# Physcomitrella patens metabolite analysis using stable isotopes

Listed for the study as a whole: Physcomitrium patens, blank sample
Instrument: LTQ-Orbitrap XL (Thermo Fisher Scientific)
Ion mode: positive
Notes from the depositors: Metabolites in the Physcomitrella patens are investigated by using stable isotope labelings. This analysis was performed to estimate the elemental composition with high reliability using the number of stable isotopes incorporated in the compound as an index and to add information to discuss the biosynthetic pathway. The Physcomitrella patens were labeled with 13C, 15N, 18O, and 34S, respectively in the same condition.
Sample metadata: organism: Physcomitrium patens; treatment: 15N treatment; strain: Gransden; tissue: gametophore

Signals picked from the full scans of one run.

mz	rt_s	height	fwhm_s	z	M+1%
177.039	415	2.5e6	8	1	6
314.140	415	2.5e6	8	1	12
118.086	415	1.7e6	10	1	6
339.092	415	1.5e6	15	1	14
310.074	415	1.2e6	13	2	25
401.178	416	7.6e6	7	1	15
461.200	416	3.4e6	10	1	18
321.058	416	1.6e6	13	-	-
301.126	416	1.4e6	13	1	11
300.129	416	1.2e6	11	-	-
119.083	418	1.8e7	8	1	10
119.083	421	1.4e7	10	-	-
189.129	421	3.0e6	8	2	18
377.251	423	1.3e6	16	1	22
119.083	431	5.2e6	9	-	-
101.060	433	1.5e6	15	-	-
239.071	437	6.1e6	15	1	9
119.083	437	3.2e6	7	-	-
119.083	440	2.5e6	12	-	-
119.083	450	1.1e6	6	-	-
119.083	503	1.4e6	17	-	-
119.083	509	1.5e6	13	-	-
119.083	521	1.7e6	7	-	-
119.083	527	2.0e6	7	1	6
119.083	534	2.2e6	13	1	6
256.081	621	3.7e6	8	1	11
257.079	621	2.2e6	8	1	12
239.071	625	7.9e6	6	1	8
124.039	625	4.1e6	6	1	6
177.039	625	2.7e6	8	1	7
577.157	625	2.3e6	6	1	23
339.092	625	1.5e6	8	1	13
224.014	625	1.3e6	8	-	-
356.119	625	1.1e6	8	1	13
183.078	635	2.0e6	11	-	-
107.070	638	1.6e6	7	1	5
107.070	640	1.9e6	11	1	4
107.070	642	1.7e6	11	1	5
183.078	648	2.5e6	35	1	9
133.099	703	4.0e6	13	-	-
133.099	705	3.6e6	19	1	7
300.129	705	1.7e6	21	1	10
133.099	712	4.1e6	26	1	7
310.074	719	7.0e6	8	2	25
619.142	719	1.1e6	8	1	22
309.576	719	1.1e6	8	-	-
357.134	743	1.4e6	8	1	14
223.086	744	4.5e6	10	1	12
221.092	744	2.6e6	10	1	12
222.089	744	1.1e6	10	1	11
533.208	748	3.1e6	7	1	21
284.134	748	2.7e6	9	1	10
105.055	748	1.3e6	5	1	4
399.199	749	1.5e6	12	1	17
174.151	753	1.9e6	29	2	19
369.111	753	1.2e6	31	1	16
134.102	756	2.5e6	10	1	3
385.139	756	2.1e6	20	1	17
132.102	756	1.5e6	10	1	8
133.099	758	3.6e7	12	1	0
277.167	761	2.1e6	8	1	12
183.078	763	1.4e7	8	1	0
182.081	763	2.9e6	8	1	5
165.055	763	1.2e6	8	1	9
383.131	770	2.5e6	8	1	14
291.183	778	2.0e6	21	1	13
133.099	780	2.6e7	7	1	6
139.088	781	2.1e6	7	1	9
134.102	781	1.7e6	11	1	3
133.099	783	2.4e7	7	1	6
189.129	790	3.8e6	8	2	21
369.111	791	3.1e6	7	1	15
187.135	791	1.3e6	8	2	18
385.139	794	6.3e6	7	1	19
383.145	794	3.5e6	7	-	-
384.142	794	1.5e6	7	-	-
223.086	800	1.5e6	12	1	11
189.139	806	3.0e6	16	1	2
188.640	806	1.8e6	16	2	20
190.136	808	1.2e7	16	2	20
189.637	808	4.2e6	16	-	-
188.141	808	4.0e6	9	2	20
379.264	808	1.9e6	16	1	24
431.132	809	1.7e6	12	1	19
303.066	811	2.7e6	10	1	12
188.142	813	2.6e6	12	1	0
174.151	815	8.1e6	7	2	22
173.653	815	1.9e6	6	-	-
173.154	815	1.3e6	6	1	3
347.295	816	1.2e6	6	1	18
174.151	818	9.4e6	6	2	19
291.183	818	3.7e6	7	1	14
306.101	818	2.2e6	7	1	12
223.086	819	4.9e6	9	1	11
221.092	819	2.8e6	9	1	12
222.089	819	1.2e6	9	1	2
190.136	822	2.4e6	11	2	26
353.116	822	1.3e6	8	1	13
348.129	824	1.2e6	8	1	13
279.107	826	1.2e6	7	1	11
